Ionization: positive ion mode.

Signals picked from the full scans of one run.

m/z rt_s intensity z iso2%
498.515 935 1.8e1 - -
568.572 935 3.3e1 1 -
522.507 935 2.7e1 - -
286.913 935 2.4e1 - -
273.173 935 1.4e1 - -
284.913 936 3.9e1 - -
100.013 936 3.8e1 - -
638.663 936 2.2e1 - -
623.636 936 2.0e1 - -
660.650 936 1.9e1 - -
589.559 936 1.8e1 - -
631.607 936 1.6e1 - -
656.604 936 1.6e1 - -
742.707 936 5.1e0 - -
636.651 936 2.9e1 - -
563.540 936 2.5e1 - -
574.537 936 2.3e1 - -
124.969 936 1.0e1 - -
112.090 936 1.0e1 - -
487.348 936 6.0e0 - -
117.964 937 1.5e1 - -
497.487 937 9.1e0 - -
145.960 937 3.3e1 - -
170.101 937 1.0e1 - -
105.958 937 9.1e0 - -
507.487 937 9.1e0 - -
564.559 938 3.7e1 - -
648.634 938 3.6e1 - -
540.550 938 3.5e1 1 -
645.613 938 1.3e1 - -
167.990 938 1.2e1 - -
580.584 938 3.4e1 1 80
619.599 938 2.2e1 - -
583.606 939 1.4e1 - -
928.249 939 1.2e1 - -
716.706 939 1.0e1 - -
702.694 939 1.0e1 - -
534.506 939 2.7e1 - -
453.778 939 1.6e1 - -
547.499 939 1.5e1 - -
720.731 939 8.1e0 - -
524.515 940 3.8e1 - -
554.574 940 3.4e1 - -
284.915 940 3.0e1 - -
602.581 940 3.0e1 - -
507.277 940 1.4e1 - -
618.599 940 3.1e1 - -
664.688 940 2.6e1 - -
407.338 940 2.5e1 - -
674.651 940 2.0e1 - -
671.647 940 1.9e1 - -
247.886 940 8.1e0 - -
620.603 941 3.4e1 - -
526.527 941 3.0e1 - -
553.552 941 2.4e1 - -
512.527 941 2.4e1 - -
630.590 941 2.3e1 - -
546.503 941 2.3e1 - -
115.966 941 2.2e1 - -
511.510 941 1.8e1 - -
633.602 941 1.7e1 - -
156.990 941 1.1e1 - -
561.523 941 1.1e1 - -
643.585 941 1.0e1 - -
813.191 941 5.1e0 - -
635.635 941 2.1e1 - -
138.985 941 1.5e1 - -
149.026 941 1.3e1 - -
503.451 941 7.1e0 - -
171.157 941 6.1e0 - -
142.999 942 1.9e1 - -
617.588 942 1.8e1 - -
601.535 942 1.7e1 - -
682.618 942 1.1e1 - -
590.569 942 3.5e1 - -
223.990 942 3.1e1 - -
568.588 942 3.0e1 - -
525.525 942 1.9e1 - -
666.688 942 1.7e1 - -
658.632 942 1.6e1 - -
712.637 942 1.1e1 - -
583.474 942 6.1e0 - -
284.918 943 2.8e1 - -
115.969 943 2.5e1 - -
508.487 943 2.3e1 - -
494.476 943 1.6e1 - -
537.522 943 1.4e1 - -
603.586 943 1.4e1 - -
224.995 943 1.0e1 - -
507.469 943 8.1e0 - -
648.640 943 3.2e1 - -
636.643 943 3.0e1 - -
690.687 943 1.5e1 - -
187.987 943 5.1e0 - -
548.524 944 3.3e1 - -
595.600 944 2.5e1 - -
630.602 944 2.4e1 - -
649.623 944 2.1e1 - -
551.540 944 1.9e1 - -
114.019 944 1.3e1 - -
136.026 944 8.3e0 - -
622.633 944 3.8e1 - -
538.543 944 3.6e1 - -
588.555 944 3.2e1 - -
676.676 944 3.1e1 - -
563.543 944 2.4e1 - -
559.511 944 1.0e1 - -
608.599 945 3.3e1 - -
664.671 945 2.5e1 - -
634.617 945 3.4e1 - -
536.522 945 2.8e1 - -
101.014 945 2.2e1 - -
637.640 945 2.0e1 - -
546.498 945 2.0e1 - -
509.493 945 1.4e1 - -
604.581 946 3.8e1 - -
652.657 946 2.4e1 - -
601.551 946 1.4e1 - -
522.511 946 3.1e1 - -
574.546 946 2.8e1 - -
616.587 946 2.6e1 - -
644.610 946 2.1e1 - -
138.978 946 1.7e1 - -
504.462 946 1.3e1 - -
582.603 947 2.8e1 - -
354.203 947 1.7e1 - -
183.961 947 9.1e0 - -
228.195 947 6.1e0 - -
526.538 947 2.9e1 - -
593.577 947 2.6e1 - -
647.636 947 2.3e1 - -
577.560 947 1.9e1 - -
110.017 947 1.2e1 - -
102.098 947 1.0e1 - -
712.701 947 9.1e0 - -
456.464 947 6.1e0 - -
113.522 948 8.1e0 - -
602.569 948 2.8e1 - -
497.494 948 1.7e1 - -
584.508 948 1.6e1 - -
841.512 948 1.6e1 - -
692.702 948 1.6e1 - -
492.468 948 1.1e1 - -
576.560 949 3.6e1 - -
603.555 949 2.0e1 - -
508.491 949 2.0e1 - -
145.957 949 2.0e1 - -
149.029 949 1.4e1 - -
653.675 949 1.2e1 - -
562.539 950 3.0e1 - -
610.624 950 2.8e1 - -
764.463 950 8.1e0 - -
568.584 950 3.5e1 1 -
646.640 950 2.7e1 - -
631.591 950 1.8e1 - -
659.630 950 1.5e1 - -
596.625 951 3.1e1 - -
593.590 951 2.7e1 - -
525.518 951 2.6e1 - -
637.640 951 2.1e1 - -
595.600 951 2.1e1 - -
663.649 951 2.0e1 - -
101.008 951 1.5e1 - -
182.194 951 1.4e1 - -
536.521 951 3.9e1 - -
510.515 951 2.8e1 - -
186.987 951 2.7e1 - -
607.588 951 2.6e1 - -
100.015 951 2.5e1 - -
526.530 951 2.4e1 - -
112.086 951 1.1e1 - -
124.094 951 7.1e0 - -
245.892 952 1.9e1 - -
706.705 952 1.2e1 - -
157.088 952 1.1e1 - -
117.963 952 9.1e0 - -
101.011 952 1.8e1 - -
507.269 952 9.0e0 - -
624.643 953 3.3e1 - -
602.559 953 3.2e1 - -
534.504 953 2.6e1 - -
609.609 953 2.2e1 - -
686.678 953 1.4e1 - -
157.088 953 1.1e1 - -
591.559 953 2.4e1 - -
617.583 953 2.0e1 - -
142.996 953 1.5e1 - -
480.448 953 1.1e1 - -
124.086 953 8.1e0 - -
660.641 954 3.1e1 - -
510.505 954 2.5e1 - -
633.622 954 2.3e1 - -
674.668 954 1.8e1 - -
511.501 954 1.5e1 - -
659.615 954 1.4e1 - -
598.640 954 1.0e1 - -
149.932 954 8.1e0 - -
604.587 954 3.8e1 - -
608.619 954 3.5e1 - -
582.608 954 3.1e1 - -
525.530 954 2.1e1 - -
672.641 954 2.0e1 - -
556.570 954 1.7e1 - -
102.094 954 1.1e1 - -
145.961 955 3.0e1 - -
672.620 955 2.1e1 - -
728.689 955 1.3e1 - -
140.995 955 3.4e1 - -
588.568 955 2.6e1 - -
678.669 955 2.4e1 - -
551.540 955 2.2e1 - -
688.679 955 1.7e1 - -
679.697 955 1.2e1 - -
513.527 955 9.1e0 - -
622.642 956 3.1e1 - -
662.673 956 2.9e1 - -
658.634 956 2.6e1 - -
498.508 956 1.6e1 - -
636.641 956 3.8e1 - -
182.964 956 3.2e1 - -
591.575 956 2.9e1 - -
526.541 956 2.8e1 - -
657.616 956 2.5e1 - -
518.474 956 1.4e1 - -
694.734 956 1.1e1 - -
589.550 957 2.0e1 - -
522.491 957 2.0e1 - -
113.964 957 6.1e0 - -
634.621 957 3.1e1 - -
645.617 957 1.9e1 - -
555.574 957 1.7e1 - -
643.584 957 1.4e1 - -
112.090 957 1.0e1 - -
573.528 957 1.0e1 - -
527.430 957 7.1e0 - -
142.100 957 5.1e0 - -
512.524 958 1.9e1 - -
115.967 958 1.3e1 - -
558.503 958 1.3e1 - -
533.491 958 1.0e1 - -
486.497 958 9.1e0 - -
149.939 958 7.1e0 - -
650.653 958 3.2e1 - -
602.569 958 3.1e1 - -
593.587 958 2.4e1 - -
186.982 958 2.4e1 - -
355.285 958 1.2e1 - -
511.517 958 1.0e1 - -
469.455 958 6.1e0 - -
614.563 959 2.2e1 - -
561.533 959 1.7e1 - -
136.025 959 1.3e1 - -
714.684 959 1.1e1 - -
580.592 959 3.9e1 - -
646.625 959 3.1e1 - -
577.539 959 2.4e1 - -
284.915 959 1.7e1 - -
484.491 959 1.4e1 - -
584.623 959 1.4e1 - -
689.682 959 1.1e1 - -
550.551 960 3.8e1 - -
632.616 960 3.2e1 - -
546.501 960 2.1e1 - -
651.661 960 1.9e1 - -
145.957 960 1.6e1 - -
671.638 960 1.0e1 - -
171.153 960 1.0e1 - -
554.579 960 3.5e1 - -
596.618 960 3.2e1 - -
604.582 960 3.1e1 - -
565.561 960 2.5e1 - -
927.252 960 1.8e1 - -
165.993 960 1.4e1 - -
664.677 961 3.1e1 - -
141.003 961 2.9e1 - -
621.611 961 2.3e1 - -
586.540 961 1.8e1 - -
654.703 961 1.1e1 - -
105.954 961 1.1e1 - -
588.545 961 3.0e1 - -
635.635 961 2.1e1 - -
480.453 961 1.8e1 - -
706.719 961 1.6e1 - -
157.090 961 1.5e1 - -
110.017 961 9.1e0 - -
624.636 962 3.6e1 - -
616.579 962 2.5e1 - -
273.173 962 1.9e1 - -
572.519 962 1.9e1 - -
563.544 962 1.8e1 - -
608.610 963 3.6e1 - -
540.555 963 3.4e1 - -
658.618 963 2.6e1 - -
600.553 963 2.4e1 - -
470.465 963 1.1e1 - -
524.511 963 3.4e1 - -
548.522 963 3.4e1 - -
584.593 963 2.1e1 - -
453.797 963 1.2e1 - -
138.977 963 8.1e0 - -
146.984 964 3.9e1 - -
618.594 964 3.7e1 - -
630.599 964 2.6e1 - -
506.464 964 1.8e1 - -
718.737 964 1.5e1 - -
536.529 965 3.1e1 - -
633.606 965 2.3e1 - -
647.621 965 2.2e1 - -
339.347 965 1.9e1 - -
101.506 965 1.0e1 - -
716.211 965 8.1e0 - -
483.470 965 7.1e0 - -
550.541 966 3.7e1 - -
102.128 966 2.7e1 - -
591.562 966 2.4e1 - -
484.509 966 1.3e1 - -
545.491 966 1.2e1 - -
736.715 966 1.1e1 - -
671.618 966 1.1e1 - -
585.511 966 7.1e0 - -
554.563 966 3.5e1 - -
690.690 966 2.2e1 - -
699.640 966 1.4e1 - -
687.649 966 1.0e1 - -
472.500 966 7.1e0 - -
538.528 967 3.5e1 - -
562.530 967 3.0e1 - -
579.574 967 2.7e1 - -
583.594 967 2.5e1 - -
510.512 967 2.2e1 - -
595.599 967 2.2e1 - -
525.500 967 1.6e1 - -
391.286 967 1.4e1 - -
100.071 967 5.3e0 - -
662.661 967 3.6e1 - -
644.613 967 3.1e1 - -
102.132 967 3.0e1 - -
567.565 967 2.4e1 - -
726.688 967 1.2e1 - -
157.087 967 1.2e1 - -
557.490 967 9.5e0 - -
590.562 968 3.9e1 - -
636.639 968 3.9e1 - -
522.503 968 2.7e1 - -
643.598 968 2.3e1 - -
142.994 968 1.0e1 - -
610.620 968 3.4e1 - -
493.456 968 1.1e1 - -
101.016 968 7.1e0 - -
110.018 968 7.1e0 - -
482.845 968 5.1e0 - -
604.586 969 3.3e1 - -
618.602 969 3.2e1 - -
550.547 969 3.2e1 - -
243.893 969 3.1e1 - -
611.623 969 2.6e1 - -
583.613 969 2.0e1 - -
709.662 969 1.1e1 - -
743.713 969 9.1e0 - -
229.159 969 7.0e0 - -
581.585 969 2.9e1 - -
657.617 969 1.8e1 - -
582.596 970 3.5e1 - -
524.529 970 3.5e1 - -
676.680 970 2.4e1 - -
186.989 970 1.8e1 - -
702.687 970 1.8e1 - -
124.086 970 1.0e1 - -
453.442 970 5.1e0 - -
645.592 970 2.2e1 - -
673.641 970 1.8e1 - -
679.672 970 1.4e1 - -
511.517 970 1.2e1 - -
646.628 971 3.7e1 - -
105.958 971 1.3e1 - -
627.550 971 8.7e0 - -
545.461 971 8.1e0 - -
678.692 971 3.0e1 - -
532.495 971 1.6e1 - -
541.571 971 9.6e0 - -
480.454 971 9.1e0 - -
518.466 971 8.1e0 - -
618.591 972 3.8e1 - -
567.576 972 2.5e1 - -
113.014 972 1.6e1 - -
536.528 972 3.8e1 - -
593.582 972 3.6e1 - -
552.546 972 3.4e1 - -
616.575 972 3.1e1 - -
540.556 972 2.4e1 - -
570.605 972 1.8e1 - -
710.665 972 1.5e1 - -
494.463 972 1.2e1 - -
590.567 973 3.9e1 - -
672.631 973 2.6e1 - -
548.515 973 2.4e1 - -
661.640 973 2.1e1 - -
534.511 973 1.7e1 - -
523.503 973 1.7e1 - -
583.603 973 1.6e1 - -
